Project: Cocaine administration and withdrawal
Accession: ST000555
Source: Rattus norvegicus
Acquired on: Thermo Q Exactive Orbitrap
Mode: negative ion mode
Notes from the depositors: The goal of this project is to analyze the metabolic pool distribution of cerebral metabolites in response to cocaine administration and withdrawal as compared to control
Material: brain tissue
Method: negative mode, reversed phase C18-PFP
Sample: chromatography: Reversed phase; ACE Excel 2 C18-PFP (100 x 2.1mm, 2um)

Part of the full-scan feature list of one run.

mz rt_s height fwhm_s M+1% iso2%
776.4 330 1.5e4 2 - -
221.2 330 1.4e4 2 - -
738.6 330 1.4e4 4 - -
395.7 330 1.2e4 3 - -
354.5 330 1.1e4 3 - -
462.4 330 1.1e4 3 - -
499.0 330 1.0e4 2 - -
558.9 330 8.1e3 4 - -
201.2 330 6.7e3 2 - -
654.2 330 5.7e3 3 - -
929.3 331 2.4e4 1 - -
836.6 331 2.0e4 2 - -
900.2 331 1.6e4 3 - -
867.6 331 1.5e4 2 - -
953.7 331 1.2e4 3 - -
609.2 331 9.8e3 4 - -
556.2 331 9.4e3 2 - -
457.4 331 9.1e3 3 - -
923.5 331 8.9e3 4 - -
250.3 331 6.8e3 4 - -
823.7 331 6.2e3 2 - -
538.8 331 3.7e4 3 46 -
916.4 331 2.4e4 3 92 -
875.6 331 2.1e4 8 - -
792.3 331 1.6e4 3 - -
979.1 331 1.6e4 3 - -
383.2 331 1.5e4 3 - -
674.7 331 1.5e4 2 - -
577.0 331 1.5e4 3 - -
902.2 331 1.4e4 2 - -
461.4 331 1.4e4 2 - -
840.6 331 1.3e4 3 - -
695.5 331 1.2e4 3 - -
941.5 331 1.2e4 3 - -
936.4 331 1.1e4 3 - -
404.2 331 1.0e4 5 - -
807.5 331 9.4e3 2 - -
579.4 331 9.3e3 2 - -
712.6 331 8.4e3 5 - -
903.4 331 3.3e4 2 76 -
647.6 331 3.2e4 6 37 -
477.4 331 3.0e4 2 - -
898.4 331 2.6e4 3 - -
897.5 331 2.3e4 4 - -
885.2 331 2.0e4 2 - -
865.5 331 1.9e4 4 - -
853.6 331 1.7e4 4 - -
892.3 331 1.6e4 3 - -
914.5 331 1.6e4 4 73 -
372.4 331 1.5e4 3 - -
657.1 331 1.5e4 3 - -
373.4 331 1.1e4 4 - -
661.7 331 1.0e4 4 - -
608.3 331 8.8e3 3 - -
838.6 331 6.7e3 3 - -
865.0 332 2.3e4 4 53 -
773.5 332 1.8e4 2 - -
669.3 332 1.7e4 2 - -
510.6 332 1.6e4 3 - -
355.0 332 1.4e4 2 - -
927.4 332 1.2e4 4 - -
594.9 332 6.5e3 2 - -
997.2 332 5.8e3 2 - -
966.0 332 5.7e3 2 - -
651.3 332 3.0e4 5 60 -
930.8 332 2.8e4 4 - -
869.5 332 2.1e4 2 - -
714.0 332 1.7e4 4 - -
951.3 332 1.3e4 3 - -
687.7 332 1.3e4 3 - -
700.7 332 1.0e4 3 - -
563.6 332 1.0e4 4 - -
535.6 332 9.2e3 3 - -
616.8 332 8.6e3 3 - -
710.6 332 7.6e3 3 - -
886.7 332 6.6e3 3 - -
915.6 333 2.1e4 6 - -
883.7 333 2.1e4 4 - -
849.3 333 1.8e4 2 - -
583.4 333 1.8e4 5 - -
880.5 333 1.3e4 6 - -
396.5 333 1.1e4 4 - -
956.5 333 1.1e4 4 - -
950.6 333 9.8e3 3 - -
772.3 333 9.5e3 2 - -
767.6 333 7.5e3 2 - -
815.5 333 7.3e3 3 - -
757.6 333 7.0e3 3 - -
821.3 333 2.5e4 6 63 -
952.0 333 1.4e4 5 - -
537.5 333 1.4e4 9 - -
439.2 333 1.2e4 3 - -
978.0 334 2.9e4 4 - -
976.8 334 2.3e4 2 - -
680.9 334 1.6e4 4 - -
438.3 334 1.4e4 4 - -
711.5 334 1.0e4 2 - -
519.5 334 1.0e4 2 - -
619.3 334 9.7e3 2 - -
440.4 334 6.1e3 2 - -
850.5 334 2.8e4 4 58 -
953.2 334 2.5e4 2 - -
634.7 334 2.3e4 7 - -
902.6 334 2.1e4 2 - -
836.7 334 1.9e4 2 - -
932.5 334 1.7e4 2 77 -
599.3 334 1.6e4 5 - -
521.7 334 1.5e4 2 - -
669.6 334 1.5e4 3 - -
791.8 334 1.5e4 4 - -
611.9 334 1.3e4 3 - -
159.1 334 1.2e4 4 - -
434.4 334 1.1e4 3 - -
431.1 334 1.0e4 2 - -
512.9 334 1.0e4 2 - -
974.9 334 1.0e4 4 - -
342.3 334 9.7e3 2 - -
498.5 334 9.5e3 2 - -
784.6 334 9.3e3 4 - -
121.0 334 9.3e3 7 - -
765.6 334 9.0e3 4 - -
87.0 334 7.7e3 5 - -
428.2 334 7.6e3 2 - -
416.2 334 3.6e4 4 - -
650.5 334 3.4e4 2 - -
798.2 334 3.3e4 4 52 -
509.6 334 3.3e4 10 - -
634.1 334 2.6e4 3 - -
581.8 334 2.6e4 1 - -
792.6 334 1.9e4 2 - -
772.6 334 1.7e4 4 - -
788.8 334 1.5e4 2 - -
113.0 334 1.4e4 8 - -
671.2 334 1.3e4 3 - -
982.5 334 1.2e4 3 - -
684.3 334 1.1e4 2 - -
398.3 334 1.1e4 5 - -
811.3 334 9.3e3 8 - -
298.4 334 7.0e3 4 - -
597.2 334 6.8e3 9 - -
956.2 335 3.0e4 2 60 -
686.6 335 2.8e4 7 - -
404.5 335 2.5e4 7 - -
518.5 335 2.0e4 2 - -
658.1 335 1.9e4 2 - -
562.6 335 1.6e4 9 - -
762.6 335 1.4e4 2 - -
745.7 335 1.3e4 4 - -
942.3 335 1.3e4 2 - -
410.4 335 1.3e4 2 - -
827.4 335 1.3e4 6 - -
721.7 335 1.2e4 2 - -
378.4 335 1.1e4 2 - -
802.5 335 1.0e4 2 - -
723.5 335 9.9e3 4 - -
421.7 335 7.5e3 3 - -
505.4 335 7.2e3 6 - -
251.2 335 6.9e3 4 - -
187.2 335 5.6e3 7 - -
604.3 335 3.6e4 2 - -
876.3 335 3.5e4 2 - -
363.2 335 3.0e4 3 - -
701.6 335 2.8e4 6 - -
618.6 335 2.4e4 2 - -
926.9 335 2.2e4 5 85 -
649.6 335 2.0e4 2 - -
731.6 335 2.0e4 4 - -
351.1 335 2.0e4 2 - -
977.4 335 1.9e4 3 - -
652.2 335 1.7e4 4 - -
665.5 335 1.6e4 4 - -
267.3 335 1.5e4 2 - -
448.5 335 1.4e4 3 - -
572.2 335 1.1e4 4 - -
899.3 335 1.0e4 4 - -
983.9 335 9.5e3 2 - -
887.1 335 9.5e3 4 - -
986.8 335 9.5e3 2 - -
334.4 336 3.4e4 2 - -
322.6 336 2.7e4 2 - -
280.4 336 2.0e4 3 - -
534.5 336 1.6e4 2 - -
157.2 336 1.5e4 2 - -
610.7 336 9.1e3 2 - -
960.3 336 9.0e3 6 - -
720.7 336 9.0e3 4 - -
426.5 336 7.9e3 3 - -
969.3 336 6.3e3 6 - -
464.4 336 3.9e4 2 - -
843.4 336 3.7e4 7 - -
337.3 336 3.6e4 2 - -
897.2 336 3.6e4 7 - -
673.2 336 3.5e4 2 - -
590.7 336 3.4e4 3 - -
632.7 336 3.0e4 3 - -
978.7 336 2.9e4 2 - -
225.2 336 2.5e4 2 - -
800.2 336 2.5e4 3 - -
825.4 336 2.3e4 3 - -
569.9 336 2.3e4 3 - -
